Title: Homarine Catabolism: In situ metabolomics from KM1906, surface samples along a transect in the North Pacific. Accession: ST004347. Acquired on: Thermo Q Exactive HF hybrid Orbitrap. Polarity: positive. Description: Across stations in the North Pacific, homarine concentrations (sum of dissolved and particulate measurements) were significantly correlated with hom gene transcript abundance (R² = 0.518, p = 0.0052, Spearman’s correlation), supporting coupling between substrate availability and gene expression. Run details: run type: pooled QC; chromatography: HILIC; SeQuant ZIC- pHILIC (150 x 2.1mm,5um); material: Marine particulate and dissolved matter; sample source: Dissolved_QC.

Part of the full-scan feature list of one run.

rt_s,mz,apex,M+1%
457,190.108,7.3e5,-
457,208.116,2.6e5,-
458,194.085,3.7e5,-
459,191.090,2.4e5,13
461,163.050,2.9e5,-
464,124.898,1.2e5,-
465,125.071,1.9e5,-
466,126.896,1.3e5,-
467,190.050,4.4e5,13
468,139.143,2.3e5,-
478,96.081,2.2e5,-
481,138.055,9.8e5,-
481,112.062,2.2e5,-
482,130.159,2.0e5,-
483,100.076,2.5e5,-
485,118.066,9.7e5,-
486,139.050,2.3e5,7
488,97.085,1.7e5,-
489,72.082,4.8e5,-
489,185.069,1.3e5,-
492,128.954,3.7e5,-
493,140.034,3.2e5,9
494,166.050,1.0e5,-
497,128.954,3.5e5,-
497,96.081,1.9e5,-
498,105.074,1.8e5,-
498,141.114,1.2e5,-
501,104.071,3.9e6,-
502,155.054,5.1e6,-
502,177.036,8.9e5,-
502,200.112,1.7e5,-
503,122.081,2.5e6,-
503,162.113,2.8e5,-
503,152.057,1.5e5,-
505,156.058,2.2e5,-
506,125.130,1.1e5,-
506,154.057,1.0e5,-
507,80.132,3.6e5,7
507,154.050,1.4e5,-
507,123.085,1.1e5,-
507,180.985,1.1e5,-
508,126.137,9.0e5,6
509,62.983,1.1e5,-
513,121.032,1.5e6,5
513,236.149,3.0e5,-
516,95.025,2.9e5,-
518,138.974,3.9e5,-
519,160.097,1.2e5,-
520,113.035,2.7e5,-
522,181.012,2.7e6,-
522,141.074,1.8e6,-
522,276.196,1.4e6,17
522,124.100,6.5e5,-
522,142.080,5.8e5,-
522,119.090,4.1e5,-
522,76.076,2.7e5,-
522,96.045,2.3e5,-
522,98.072,2.1e5,-
522,138.055,2.0e5,-
522,73.077,1.9e5,-
522,156.991,1.6e5,-
522,336.326,1.5e5,22
522,101.071,1.3e5,-
522,220.133,1.1e5,-
525,237.936,1.5e5,-
527,212.095,4.1e6,7
531,112.062,1.5e5,-
533,106.087,2.9e5,5
534,224.128,3.3e5,17
534,82.946,1.1e5,-
535,80.949,2.9e5,-
535,75.056,2.4e5,-
536,112.040,6.2e5,6
540,118.065,9.6e5,-
540,155.082,3.4e5,10
540,75.056,2.6e5,-
544,77.110,3.7e5,7
545,116.071,9.4e5,6
545,191.948,2.2e5,-
545,189.950,2.0e5,-
546,123.115,4.8e6,6
546,122.109,1.2e6,-
546,61.040,3.1e5,-
546,121.102,2.8e5,-
546,76.103,1.1e5,-
547,194.118,7.1e5,-
548,72.082,4.0e5,-
549,96.081,1.6e5,-
554,234.077,4.6e5,-
557,96.081,1.4e5,-
558,118.066,9.0e5,-
559,169.072,1.3e6,5
559,191.054,5.3e5,5
560,152.046,1.3e5,-
560,152.071,1.1e5,-
564,96.081,1.3e5,-
568,118.066,9.0e5,-
568,146.980,8.3e5,-
568,86.061,4.0e5,-
574,132.102,1.0e6,8
575,89.035,1.8e5,-
581,118.066,8.8e5,-
581,275.992,1.3e5,-
582,144.982,1.9e6,-
583,61.040,2.7e5,-
586,141.074,4.0e5,-
586,75.056,2.7e5,-
586,156.991,1.4e5,-
586,123.115,1.1e5,-
589,135.048,5.2e6,5
591,162.113,2.8e5,-
594,204.054,1.1e5,-
595,100.076,2.4e5,-
595,112.062,2.3e5,-
595,146.118,1.1e5,-
596,160.133,1.9e5,11
597,129.066,1.7e6,6
598,61.040,3.0e5,-
601,118.066,1.0e6,-
601,111.092,2.4e5,8
603,236.149,1.0e6,11
606,61.040,2.7e5,-
606,75.056,2.5e5,-
606,120.066,1.5e5,-
612,174.011,2.2e5,-
612,90.056,1.7e5,-
613,130.047,7.3e5,-
614,152.029,1.6e5,-
618,118.066,9.3e5,-
625,75.056,2.7e5,-
629,61.040,2.8e5,-
636,181.011,1.1e5,-
638,72.082,3.0e5,-
638,75.056,2.5e5,-
642,400.888,2.1e5,26
644,118.066,9.8e5,-
645,72.082,3.1e5,6
645,75.056,2.4e5,-
646,353.936,1.1e5,-
648,132.077,1.8e5,-
650,75.056,2.8e5,-
650,90.056,1.9e5,-
651,93.074,2.2e6,3
652,209.048,1.2e5,-
654,179.074,1.1e5,-
658,118.066,9.6e5,-
658,268.015,1.3e5,-
663,132.077,1.2e6,5
663,75.056,2.8e5,-
666,147.077,1.8e5,-
666,130.050,1.1e5,-
667,250.988,1.9e6,-
667,309.041,2.6e5,-
673,72.082,2.4e5,-
675,86.061,2.6e5,-
676,453.015,2.1e5,13
676,141.047,1.1e5,-
677,353.056,3.6e6,11
677,375.038,6.9e5,13
677,431.033,3.2e5,16
677,397.020,2.3e5,12
677,265.004,1.2e5,-
677,352.059,1.2e5,-
678,219.048,1.1e5,-
679,60.058,1.1e5,-
679,72.082,2.6e5,5
680,62.061,8.4e5,-
680,157.074,4.9e5,-
682,111.092,1.7e5,8
687,367.094,6.5e5,7
687,146.093,1.3e5,-
690,62.983,2.2e5,-
690,106.050,1.2e5,-
691,111.069,1.8e5,-
694,60.045,3.3e5,-
694,72.082,2.5e5,-
695,90.056,3.1e5,-
695,111.069,1.6e5,-
695,60.065,3.7e5,-
695,60.058,1.1e5,-
696,75.056,2.9e5,-
700,103.062,1.6e5,-
701,76.040,2.5e5,-
701,113.108,2.4e5,-
705,112.062,1.5e5,-
707,72.082,3.1e5,-
707,148.061,2.0e5,-
707,60.058,1.0e5,-
710,128.954,9.6e5,-
710,218.937,1.1e5,-
711,62.983,2.4e5,-
713,365.106,2.4e5,-
716,278.903,1.6e5,-
720,396.917,1.6e5,-
725,60.058,1.1e5,-
735,86.061,2.0e5,-
736,189.005,2.2e5,-
738,167.023,3.3e5,-
743,216.995,1.8e5,-
744,127.025,1.1e5,-
